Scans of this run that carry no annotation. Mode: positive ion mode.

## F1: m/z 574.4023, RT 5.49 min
W [up to 10%] at m/z 444.2618 497.4200 527.0790 528.0084 555.5254.
M [10 to 40%] at m/z 539.3176 556.3912 565.9047.
S [over 40%] at m/z 557.3320 565.2660.

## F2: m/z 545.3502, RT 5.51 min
M [10 to 40%] at m/z 169.2057 206.1751 269.1955 345.2726 485.4539 489.3892.
S [over 40%] at m/z 273.3131 510.4142 527.7693 528.5162.

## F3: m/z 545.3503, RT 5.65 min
W [up to 10%] at m/z 271.2463 415.2460 431.2396 485.1633 487.4155 510.4453.
M [10 to 40%] at m/z 274.3073 527.2772 528.3997.
S [over 40%] at m/z 272.2210.

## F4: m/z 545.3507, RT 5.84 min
M [10 to 40%] at m/z 181.2141 415.2784 487.3502 510.3383 519.2183 536.3479.
S [over 40%] at m/z 483.4122 526.4986 527.4337 528.4597.

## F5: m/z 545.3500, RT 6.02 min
W [up to 10%] at m/z 415.1953.
M [10 to 40%] at m/z 185.1987 355.2289 485.3935 509.3185 510.3600 528.3449.
S [over 40%] at m/z 184.0957 526.4549 527.3930.

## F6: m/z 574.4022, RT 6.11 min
W [up to 10%] at m/z 123.0852 427.2696.
M [10 to 40%] at m/z 445.2983 472.7428 487.5057 538.8701 539.5067 556.5685.
S [over 40%] at m/z 481.1431 557.3776.

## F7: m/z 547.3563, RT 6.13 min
W [up to 10%] at m/z 452.4285 459.3937 487.4153 488.4755 512.4725 528.4964 538.2920.
M [10 to 40%] at m/z 529.4619 530.4545.
S [over 40%] at m/z 547.3522.

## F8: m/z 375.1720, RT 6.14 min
S [over 40%] at m/z 263.0474 319.1101 375.1729.

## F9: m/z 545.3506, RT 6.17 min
M [10 to 40%] at m/z 129.1109 187.1810 219.2056 405.4789 441.5000 457.3856 502.3676 511.0124.
S [over 40%] at m/z 527.3721 528.2994.

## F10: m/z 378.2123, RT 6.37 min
M [10 to 40%] at m/z 97.1320 101.1296 113.1366 115.1352 123.1579 141.1392 157.0933.
S [over 40%] at m/z 99.1098 360.3132 361.2502.

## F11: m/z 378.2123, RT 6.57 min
M [10 to 40%] at m/z 111.1252 113.0772 115.1060 123.0880 141.1016 157.1963 248.0496.
S [over 40%] at m/z 99.0672 360.3309 361.2367.

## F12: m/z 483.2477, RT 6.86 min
W [up to 10%] at m/z 185.0773 258.1108 299.2584 439.2231 464.3140.
M [10 to 40%] at m/z 104.1070 146.9820 337.2745.
S [over 40%] at m/z 184.0736 483.2492.

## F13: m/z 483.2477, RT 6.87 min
W [up to 10%] at m/z 146.9641 185.0148 337.2617 359.2865.
M [10 to 40%] at m/z 104.0872 184.0798.
S [over 40%] at m/z 464.3399 465.3301.

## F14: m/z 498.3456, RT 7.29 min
W [up to 10%] at m/z 478.3712 481.3609.
M [10 to 40%] at m/z 185.0901 186.0604.
S [over 40%] at m/z 184.0643 479.4154 480.3967.

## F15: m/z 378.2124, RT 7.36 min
M [10 to 40%] at m/z 97.1312 113.1426 123.1035 141.1324 248.2036 318.2476.
S [over 40%] at m/z 99.0776 157.0740 360.2985 361.2224.

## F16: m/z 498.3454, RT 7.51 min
W [up to 10%] at m/z 104.1338 185.1021.
M [10 to 40%] at m/z 184.1327 480.3542.
S [over 40%] at m/z 479.4202.

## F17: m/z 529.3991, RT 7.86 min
W [up to 10%] at m/z 105.1101 347.3368 511.3897 512.3932 529.4009.
M [10 to 40%] at m/z 185.0772.
S [over 40%] at m/z 104.1069 184.0736.

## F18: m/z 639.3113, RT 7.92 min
W [up to 10%] at m/z 337.0241 393.0872 394.0902 395.0920 525.1790.
M [10 to 40%] at m/z 526.1849 527.1873 582.2467 639.3125.
S [over 40%] at m/z 583.2499.

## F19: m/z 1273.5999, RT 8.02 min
W [up to 10%] at m/z 120.8755 206.8817 337.0239 393.0880 469.1039 655.9772 785.6402.
M [10 to 40%] at m/z 525.1792 637.3087.
S [over 40%] at m/z 581.2438.

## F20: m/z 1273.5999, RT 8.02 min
W [up to 10%] at m/z 638.0490.
M [10 to 40%] at m/z 525.1993 581.2469.
S [over 40%] at m/z 637.2982.

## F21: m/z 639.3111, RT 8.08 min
W [up to 10%] at m/z 338.0268 393.0867 394.0902 395.0921 471.1231.
M [10 to 40%] at m/z 526.1847 527.1871 582.2469 639.3122.
S [over 40%] at m/z 583.2496.

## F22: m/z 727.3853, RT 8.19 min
W [up to 10%] at m/z 369.1832 557.2110.
M [10 to 40%] at m/z 613.2709 727.3865.
S [over 40%] at m/z 669.3324.

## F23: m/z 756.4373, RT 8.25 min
W [up to 10%] at m/z 122.0817 133.0860 184.0742 501.8989 557.2100 656.0459.
M [10 to 40%] at m/z 369.1837 756.4323.
S [over 40%] at m/z 613.2701 669.3325.

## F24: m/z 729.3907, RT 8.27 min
W [up to 10%] at m/z 669.4064.
S [over 40%] at m/z 670.4152 671.4050.

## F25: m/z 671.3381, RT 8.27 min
M [10 to 40%] at m/z 181.0263 313.1203 371.1892 559.2131 671.3394.
S [over 40%] at m/z 369.1831 370.1866 558.2104 614.2730 615.2767.

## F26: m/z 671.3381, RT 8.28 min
W [up to 10%] at m/z 369.2128 370.1980 558.2532 559.2431.
M [10 to 40%] at m/z 613.6812.
S [over 40%] at m/z 614.4375 615.2701.

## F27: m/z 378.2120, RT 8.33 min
M [10 to 40%] at m/z 113.0489 115.1399 123.1481 248.1458 318.1840 343.3055.
S [over 40%] at m/z 99.0309 157.1518 360.3060 361.2795.

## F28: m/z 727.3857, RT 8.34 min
W [up to 10%] at m/z 273.8444 369.1843 590.8116 597.6265 617.9196 653.8258 687.1545.
M [10 to 40%] at m/z 613.2692 727.3872.
S [over 40%] at m/z 669.3322.

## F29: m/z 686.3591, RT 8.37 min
W [up to 10%] at m/z 468.2505 556.4363 610.4321 626.5007 627.5058 633.4471 668.0203.
M [10 to 40%] at m/z 651.4632 668.9888.
S [over 40%] at m/z 669.6241.

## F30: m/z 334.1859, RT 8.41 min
M [10 to 40%] at m/z 97.1283 101.1025 113.0778 167.1245 169.1285 171.1618 215.2201 274.3049.
S [over 40%] at m/z 316.3173 317.1953.

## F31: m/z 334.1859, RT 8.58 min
M [10 to 40%] at m/z 97.1287 99.0518 113.0329 115.1561 149.1698 169.1476 171.1645 299.2511.
S [over 40%] at m/z 316.2300 317.1831.

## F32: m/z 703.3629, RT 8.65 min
W [up to 10%] at m/z 184.0748 189.0318 242.0665 247.0987.
M [10 to 40%] at m/z 241.0636 245.0941 246.0981.
S [over 40%] at m/z 401.2092 402.2130 403.2155.

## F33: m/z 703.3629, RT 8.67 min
W [up to 10%] at m/z 241.1522 245.0764 643.5662 646.4009 647.4250 685.6193 686.6511.
M [10 to 40%] at m/z 403.2423.
S [over 40%] at m/z 401.3000 402.2646.

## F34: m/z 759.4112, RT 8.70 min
W [up to 10%] at m/z 123.0413 241.0625 245.0935 284.2669 371.2012 759.4025.
M [10 to 40%] at m/z 184.0734 283.2635.
S [over 40%] at m/z 401.2090 701.3591.

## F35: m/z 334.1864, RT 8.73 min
M [10 to 40%] at m/z 97.1239 99.1035 113.0812 115.1257 123.1593 157.1038 169.2133 171.1421 215.2450.
S [over 40%] at m/z 317.1858.

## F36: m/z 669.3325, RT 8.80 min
W [up to 10%] at m/z 181.0264 245.0943 283.1100 339.1728 614.2778.
M [10 to 40%] at m/z 313.1205 557.2078.
S [over 40%] at m/z 369.1832 613.2700 669.3324.

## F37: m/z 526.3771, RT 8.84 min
W [up to 10%] at m/z 506.4472.
M [10 to 40%] at m/z 185.0656 186.0568 507.4256 509.3911.
S [over 40%] at m/z 184.0796 508.4095.

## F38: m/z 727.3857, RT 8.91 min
M [10 to 40%] at m/z 351.3105 425.1215 483.3130 539.4602 597.4827 691.5957 718.2561.
S [over 40%] at m/z 667.5259 669.4951 709.5613.

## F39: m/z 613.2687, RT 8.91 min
W [up to 10%] at m/z 181.0263 189.0314 227.0473 245.0941 501.1445.
M [10 to 40%] at m/z 283.1098 369.1830 613.2700.
S [over 40%] at m/z 313.1203 557.2075.

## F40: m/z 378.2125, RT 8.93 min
M [10 to 40%] at m/z 97.1024 99.0433 113.0430 115.0526 141.1482 157.0543 248.2463 343.1890.
S [over 40%] at m/z 360.3069 361.2155.

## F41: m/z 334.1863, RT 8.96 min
M [10 to 40%] at m/z 101.0652 109.1132 113.0659 115.0850 157.0949 169.1298 171.1953 299.1844.
S [over 40%] at m/z 316.2647 317.1847.

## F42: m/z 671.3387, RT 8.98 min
W [up to 10%] at m/z 313.1199 314.1231.
M [10 to 40%] at m/z 369.1828 371.1890 558.2099 559.2122.
S [over 40%] at m/z 370.1864 614.2725 615.2759 671.3320.

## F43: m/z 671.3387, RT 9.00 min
W [up to 10%] at m/z 541.3500 559.2916 575.3809 593.3578 613.3660 639.3674 654.5345.
M [10 to 40%] at m/z 653.5607.
S [over 40%] at m/z 614.3384 615.3493.

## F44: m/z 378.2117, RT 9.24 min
M [10 to 40%] at m/z 113.1108 115.0715 141.1490 248.1539 343.2799 359.3906.
S [over 40%] at m/z 99.0844 157.1625 360.3097 361.2001.

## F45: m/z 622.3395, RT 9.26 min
W [up to 10%] at m/z 184.1575 503.3085 506.4434 587.1290 603.4640.
M [10 to 40%] at m/z 563.2556 604.4551 605.3968 613.2149.
S [over 40%] at m/z 562.3121.

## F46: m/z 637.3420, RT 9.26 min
W [up to 10%] at m/z 165.0314 241.0628 297.1256 354.1911 525.2204 582.2857.
M [10 to 40%] at m/z 353.1883.
S [over 40%] at m/z 581.2821 637.3422.

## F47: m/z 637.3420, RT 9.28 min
W [up to 10%] at m/z 525.3120 582.0452.
M [10 to 40%] at m/z 353.2615.
S [over 40%] at m/z 581.3609.

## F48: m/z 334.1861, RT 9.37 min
M [10 to 40%] at m/z 99.1075 101.0955 113.0866 115.0172 157.0241 169.1602 171.1815 215.1733.
S [over 40%] at m/z 316.2550 317.1791.

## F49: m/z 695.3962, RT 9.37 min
W [up to 10%] at m/z 123.0412 181.0845 223.0953 237.1096 351.1742 353.1894.
M [10 to 40%] at m/z 184.0733 581.2808.
S [over 40%] at m/z 637.3420 695.3957.

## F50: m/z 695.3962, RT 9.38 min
W [up to 10%] at m/z 565.3156 607.5228 635.4586 677.5712 678.4991.
S [over 40%] at m/z 637.4601.

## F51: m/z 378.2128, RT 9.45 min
M [10 to 40%] at m/z 97.1311 111.1298 113.0442 115.1107 248.1575 318.2440.
S [over 40%] at m/z 99.0468 157.0701 360.3548 361.1988.

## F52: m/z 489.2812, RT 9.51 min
M [10 to 40%] at m/z 401.3672 429.2613 431.2741 445.3092 453.3964 454.2816 470.4736 472.3283.
S [over 40%] at m/z 471.4092 480.8908.

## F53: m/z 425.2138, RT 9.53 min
M [10 to 40%] at m/z 311.2267 337.2172 351.1890 367.2448 379.2828 389.3676 406.3614.
S [over 40%] at m/z 295.1548 365.2208 407.2814.

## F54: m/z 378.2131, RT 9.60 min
M [10 to 40%] at m/z 97.0678 111.1352 157.0520 248.2054 343.1420 359.3706.
S [over 40%] at m/z 99.0399 115.0203 360.3018 361.2480.

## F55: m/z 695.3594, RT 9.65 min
M [10 to 40%] at m/z 509.1995 521.4847 565.4644 607.3411 637.5636 651.4931 660.6624 686.7175.
S [over 40%] at m/z 635.4254 677.4725.

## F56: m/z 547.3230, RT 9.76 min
W [up to 10%] at m/z 503.4976.
M [10 to 40%] at m/z 417.2174 459.3061 487.3398 488.3262 489.2697 511.3481 528.5910 530.3674.
S [over 40%] at m/z 529.4591.

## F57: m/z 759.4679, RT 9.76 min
W [up to 10%] at m/z 149.0447 181.0845 341.0172 359.0295 416.0374.
M [10 to 40%] at m/z 123.0416 281.0511 299.0619 701.4340.
S [over 40%] at m/z 184.0736.

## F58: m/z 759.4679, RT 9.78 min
M [10 to 40%] at m/z 478.9297 504.1459 742.5833.
S [over 40%] at m/z 524.3018 629.3668 630.3679 640.0542 699.5943 701.4531 741.6391.

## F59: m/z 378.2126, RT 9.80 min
M [10 to 40%] at m/z 123.0461 248.2068 318.2563 332.3946 343.3200.
S [over 40%] at m/z 99.0958 115.1155 157.0452 360.3177 361.1960.

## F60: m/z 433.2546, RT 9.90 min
W [up to 10%] at m/z 319.1320 345.3036 377.2668 387.3893 414.2768.
M [10 to 40%] at m/z 283.3001 373.1979 397.3825.
S [over 40%] at m/z 415.3680 416.2556.

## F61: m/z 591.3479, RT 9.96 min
W [up to 10%] at m/z 503.3356 517.3777 547.0729.
M [10 to 40%] at m/z 403.2862 461.2934 531.2838 533.2750 555.4395 574.3561.
S [over 40%] at m/z 573.3491.

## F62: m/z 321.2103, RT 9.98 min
W [up to 10%] at m/z 109.1012 123.0805 137.0964 233.1152 233.1518 261.1096 303.1212 303.1605 303.1960.
S [over 40%] at m/z 321.2101.

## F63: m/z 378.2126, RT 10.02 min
M [10 to 40%] at m/z 111.0930 113.1501 115.1389 141.1295 248.1558 343.1340.
S [over 40%] at m/z 99.0566 157.1438 360.3155 361.2310.

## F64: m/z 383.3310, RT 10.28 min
W [up to 10%] at m/z 123.1039 239.2151 251.1544 309.1254 337.4118.
M [10 to 40%] at m/z 253.2023 295.1660 323.1549 347.2415.
S [over 40%] at m/z 365.2832.

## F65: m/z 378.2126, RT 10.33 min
M [10 to 40%] at m/z 115.0819 123.0839 141.0891 248.1187 343.2602 359.3268.
S [over 40%] at m/z 99.0278 157.0537 360.2718 361.2666.

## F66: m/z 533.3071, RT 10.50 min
W [up to 10%] at m/z 417.4469 445.4301 498.2162.
M [10 to 40%] at m/z 403.3779 473.5064 475.2849 497.5043 516.3983 524.8895.
S [over 40%] at m/z 515.5081.

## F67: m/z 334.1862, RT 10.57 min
M [10 to 40%] at m/z 97.0728 101.0943 113.1446 115.1519 169.1578 171.0911 215.1360 299.1165.
S [over 40%] at m/z 316.1980 317.2010.

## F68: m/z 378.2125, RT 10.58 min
M [10 to 40%] at m/z 97.0420 99.1018 113.0579 115.0403 141.1117 248.1902 318.2165.
S [over 40%] at m/z 157.1217 360.2477 361.1706.

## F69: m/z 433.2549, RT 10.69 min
W [up to 10%] at m/z 303.2146 311.2406 345.2045 375.2997 424.9520.
M [10 to 40%] at m/z 313.3055 373.1725 397.3175.
S [over 40%] at m/z 415.3676 416.2319.

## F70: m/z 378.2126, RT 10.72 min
M [10 to 40%] at m/z 97.0495 113.0600 248.0851 343.1633 359.4059.
S [over 40%] at m/z 99.0776 115.0750 157.0330 360.2462 361.1987.

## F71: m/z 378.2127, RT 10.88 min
M [10 to 40%] at m/z 97.1249 101.0593 111.1356 113.0647 115.1267 141.1318.
S [over 40%] at m/z 99.0538 157.0652 360.2541 361.1636.

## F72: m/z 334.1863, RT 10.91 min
M [10 to 40%] at m/z 97.0879 99.0330 115.1376 149.1894 157.0670 171.2235 215.2156 299.2450.
S [over 40%] at m/z 316.1677 317.1454.

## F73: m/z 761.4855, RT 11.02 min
W [up to 10%] at m/z 203.1792 576.3424 631.5045 632.4860 701.4565 743.0915.
M [10 to 40%] at m/z 688.3091 743.8124 744.5859.
S [over 40%] at m/z 219.1636.

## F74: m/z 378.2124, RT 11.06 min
M [10 to 40%] at m/z 97.0482 101.1231 115.0819 123.1297 248.0822 318.0547.
S [over 40%] at m/z 99.1269 157.1399 360.2665 361.1624.

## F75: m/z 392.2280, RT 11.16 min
M [10 to 40%] at m/z 167.0659 262.1139 357.2100.
S [over 40%] at m/z 113.1284 148.9548 149.9867 279.2532 280.2180 374.3582 375.2381.

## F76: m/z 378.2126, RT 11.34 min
M [10 to 40%] at m/z 113.0759 115.0527 123.1021 248.1714 318.2366 343.3025.
S [over 40%] at m/z 99.0333 157.1231 360.2929 361.2617.

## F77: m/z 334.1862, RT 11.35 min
M [10 to 40%] at m/z 99.1095 109.1025 113.1093 115.1249 169.1870 171.1972 215.1849 299.1742.
S [over 40%] at m/z 316.2210 317.1678.

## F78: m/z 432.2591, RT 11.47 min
W [up to 10%] at m/z 123.1191 311.3118 345.3140 389.3553.
M [10 to 40%] at m/z 313.3147 373.3484 375.3229 397.3112.
S [over 40%] at m/z 415.2781 416.2906.

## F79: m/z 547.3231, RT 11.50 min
W [up to 10%] at m/z 511.4086 512.3072.
M [10 to 40%] at m/z 417.2484 459.3825 487.2211 489.3747 503.3584 528.6757 530.3888.
S [over 40%] at m/z 529.4670.

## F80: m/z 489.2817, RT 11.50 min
W [up to 10%] at m/z 109.1013 123.0421 265.0024 291.1273 353.1281 377.1262.
M [10 to 40%] at m/z 204.9812 222.9919.
S [over 40%] at m/z 317.1064 335.1170.

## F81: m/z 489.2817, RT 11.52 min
M [10 to 40%] at m/z 335.1339 401.3402 429.3204 431.1828 470.3272 472.3606 480.8529.
S [over 40%] at m/z 317.1831 377.0817 471.3811.

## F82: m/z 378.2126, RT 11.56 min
M [10 to 40%] at m/z 101.0210 115.0744 123.1162 141.0861 248.1638 343.1116.
S [over 40%] at m/z 99.1222 157.0179 360.2552 361.1819.

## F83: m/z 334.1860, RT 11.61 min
M [10 to 40%] at m/z 97.0832 99.0958 101.0939 115.1085 169.1315 171.0691 215.2259 299.2161.
S [over 40%] at m/z 316.2947 317.2032.

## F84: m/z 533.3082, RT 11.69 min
M [10 to 40%] at m/z 403.3206 445.3022 473.3635 475.2143 497.5779 498.3501 516.3840 521.8842.
S [over 40%] at m/z 515.4490 524.8431.

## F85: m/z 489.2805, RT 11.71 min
W [up to 10%] at m/z 160.9914 265.0023 330.2456 353.1277 377.1264.
M [10 to 40%] at m/z 222.9917 291.1270.
S [over 40%] at m/z 204.9811 317.1064 335.1168.

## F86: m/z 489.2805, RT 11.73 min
W [up to 10%] at m/z 429.1512 431.3385 453.4372 470.5154.
M [10 to 40%] at m/z 335.0553 472.3037 480.8501.
S [over 40%] at m/z 317.0842 377.0897 471.3646.

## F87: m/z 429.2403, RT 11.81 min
M [10 to 40%] at m/z 297.1906 299.1121 309.3259 355.1729 369.3197 410.2415 412.2406.
S [over 40%] at m/z 311.3205 341.0078 411.2675.

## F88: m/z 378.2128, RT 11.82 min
M [10 to 40%] at m/z 115.1312 141.1577 248.2692 318.2733 359.4091.
S [over 40%] at m/z 97.0496 99.0451 157.0746 360.2908 361.2103.

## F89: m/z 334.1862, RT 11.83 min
M [10 to 40%] at m/z 101.1346 109.0573 115.0485 157.1381 169.0708 171.1497 215.2128 299.2682.
S [over 40%] at m/z 316.2753 317.1711.

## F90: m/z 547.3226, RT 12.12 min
W [up to 10%] at m/z 459.3387 503.3890 511.4076 512.3425.
M [10 to 40%] at m/z 417.2664 487.3917 489.4936 528.6306.
S [over 40%] at m/z 529.5021 530.3825.

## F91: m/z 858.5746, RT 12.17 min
M [10 to 40%] at m/z 640.4840 727.6097 728.4988 823.5511 828.5344 831.0012 839.8939.
S [over 40%] at m/z 798.5601 840.6048 841.6172.

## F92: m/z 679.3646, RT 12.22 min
M [10 to 40%] at m/z 435.3283 491.3259 591.5079 619.5108 621.4348 635.1824 660.6613.
S [over 40%] at m/z 549.4199 661.5137 662.6215.

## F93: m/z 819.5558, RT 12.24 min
W [up to 10%] at m/z 219.1319 220.1437.
M [10 to 40%] at m/z 576.2613 632.5406 689.3096 690.3792.
S [over 40%] at m/z 577.3068 578.2915 633.4084 634.3455.

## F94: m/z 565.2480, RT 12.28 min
W [up to 10%] at m/z 105.1102 124.9998 223.0521 271.2057 279.1149 453.1229 509.1862 565.2478.
M [10 to 40%] at m/z 184.0736.
S [over 40%] at m/z 104.1069.

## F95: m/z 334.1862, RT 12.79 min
M [10 to 40%] at m/z 97.0842 101.0810 113.0490 115.0610 167.0714 169.1340 171.0756 274.1709.
S [over 40%] at m/z 316.2315 317.1967.

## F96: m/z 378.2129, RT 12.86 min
M [10 to 40%] at m/z 97.0575 99.1129 111.0965 113.0877 115.0231 157.0531 248.1514 343.2414.
S [over 40%] at m/z 360.3176 361.1646.

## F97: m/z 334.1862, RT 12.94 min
M [10 to 40%] at m/z 97.1259 157.1652 167.1494 169.1538 171.1006 215.1054 299.2221.
S [over 40%] at m/z 101.1325 316.1983 317.1739.

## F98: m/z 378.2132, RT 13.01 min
M [10 to 40%] at m/z 115.0886 157.1163 248.1722 318.2222 343.2169.
S [over 40%] at m/z 97.1354 99.1089 113.0604 360.3203 361.2061.

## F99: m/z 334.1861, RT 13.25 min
M [10 to 40%] at m/z 101.0960 113.1181 157.1420 167.1696 169.1740 171.1514 215.1889 299.1179.
S [over 40%] at m/z 316.1061 317.1559.

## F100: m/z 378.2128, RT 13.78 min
M [10 to 40%] at m/z 97.0934 113.1033 248.2296 318.2803 343.2554.
S [over 40%] at m/z 99.1111 115.1213 157.0794 360.3192 361.1752.

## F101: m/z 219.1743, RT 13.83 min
W [up to 10%] at m/z 121.1255 178.0952.
M [10 to 40%] at m/z 161.1000 163.0998 173.1294 191.1550 203.1320.
S [over 40%] at m/z 159.0042 177.1287 201.0989.

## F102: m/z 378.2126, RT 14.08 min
M [10 to 40%] at m/z 97.1250 111.1494 113.0874 115.1242 123.1385 248.0940.
S [over 40%] at m/z 99.0300 157.0185 360.2404 361.2223.

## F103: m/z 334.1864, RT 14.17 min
M [10 to 40%] at m/z 97.1150 101.1091 113.0896 115.1345 169.1900 215.2295 274.2520 299.1481.
S [over 40%] at m/z 316.2473 317.2299.

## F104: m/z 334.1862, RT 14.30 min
M [10 to 40%] at m/z 97.0689 101.0905 111.1249 113.1351 115.0981 157.0267 169.1941 299.1269.
S [over 40%] at m/z 316.2443 317.1613.

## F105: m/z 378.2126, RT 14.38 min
M [10 to 40%] at m/z 97.1100 115.0490 157.1324 318.2095 343.1603 359.3686.
S [over 40%] at m/z 99.0649 113.1361 360.2716 361.2053.

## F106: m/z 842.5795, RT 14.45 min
M [10 to 40%] at m/z 370.0439 523.4780 639.5940 712.4847 753.5939 783.8049 806.8914 807.6008.
S [over 40%] at m/z 824.4937 825.4290.

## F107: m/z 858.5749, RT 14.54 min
M [10 to 40%] at m/z 604.5438 728.5245 769.6462 798.4008 800.6088 814.2829 823.6472.
S [over 40%] at m/z 640.4804 840.5266 841.7084.

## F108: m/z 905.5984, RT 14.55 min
W [up to 10%] at m/z 265.0096 663.4952.
M [10 to 40%] at m/z 623.5035 645.4855.
S [over 40%] at m/z 283.0191.

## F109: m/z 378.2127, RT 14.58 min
M [10 to 40%] at m/z 97.1358 111.1136 113.0449 248.1722.
S [over 40%] at m/z 99.0592 114.9885 157.1793 318.1861 360.3150 361.2572.

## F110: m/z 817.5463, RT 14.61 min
W [up to 10%] at m/z 687.6760 743.0796 799.7379 800.7668.
M [10 to 40%] at m/z 526.3267 576.2830 632.4155 688.4993.
S [over 40%] at m/z 219.1666 744.4792.

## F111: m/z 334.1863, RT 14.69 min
M [10 to 40%] at m/z 101.0983 113.1359 115.1188 149.1421 169.1166 299.2488.
S [over 40%] at m/z 171.0691 215.2259 316.2305 317.2304.

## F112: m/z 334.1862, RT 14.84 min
M [10 to 40%] at m/z 99.0514 101.1282 109.0863 113.0709 157.1404 169.1400 171.0936 215.2177.
S [over 40%] at m/z 316.2185 317.1708.

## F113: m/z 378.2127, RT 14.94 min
M [10 to 40%] at m/z 97.0500 101.0916 113.1290 115.1486 318.1728 343.2241.
S [over 40%] at m/z 99.0127 157.1384 360.3044 361.2691.

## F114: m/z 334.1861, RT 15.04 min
M [10 to 40%] at m/z 97.1357 101.0413 113.0515 115.1007 157.1003 169.1275 171.0950.
S [over 40%] at m/z 215.1519 316.3114 317.1993.

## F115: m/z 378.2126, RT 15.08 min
M [10 to 40%] at m/z 97.0901 113.0939 318.0673 343.3324 359.2940.
S [over 40%] at m/z 99.1279 115.0879 157.0473 360.2618 361.2036.

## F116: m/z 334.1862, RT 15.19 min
M [10 to 40%] at m/z 97.1241 101.0812 113.0827 115.1516 157.0341 167.1858 215.1466 299.2161.
S [over 40%] at m/z 316.2206 317.2347.

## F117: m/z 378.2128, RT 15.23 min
M [10 to 40%] at m/z 97.0740 115.0845 123.1519 157.1835 248.2549 343.2543 359.3862.
S [over 40%] at m/z 99.1075 360.3474 361.2383.

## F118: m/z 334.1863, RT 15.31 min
M [10 to 40%] at m/z 97.1318 101.1240 113.0939 157.1915 169.1583 171.1825 215.1523 274.0425.
S [over 40%] at m/z 316.2448 317.1808.

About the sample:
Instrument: LTQ Velos ETD
This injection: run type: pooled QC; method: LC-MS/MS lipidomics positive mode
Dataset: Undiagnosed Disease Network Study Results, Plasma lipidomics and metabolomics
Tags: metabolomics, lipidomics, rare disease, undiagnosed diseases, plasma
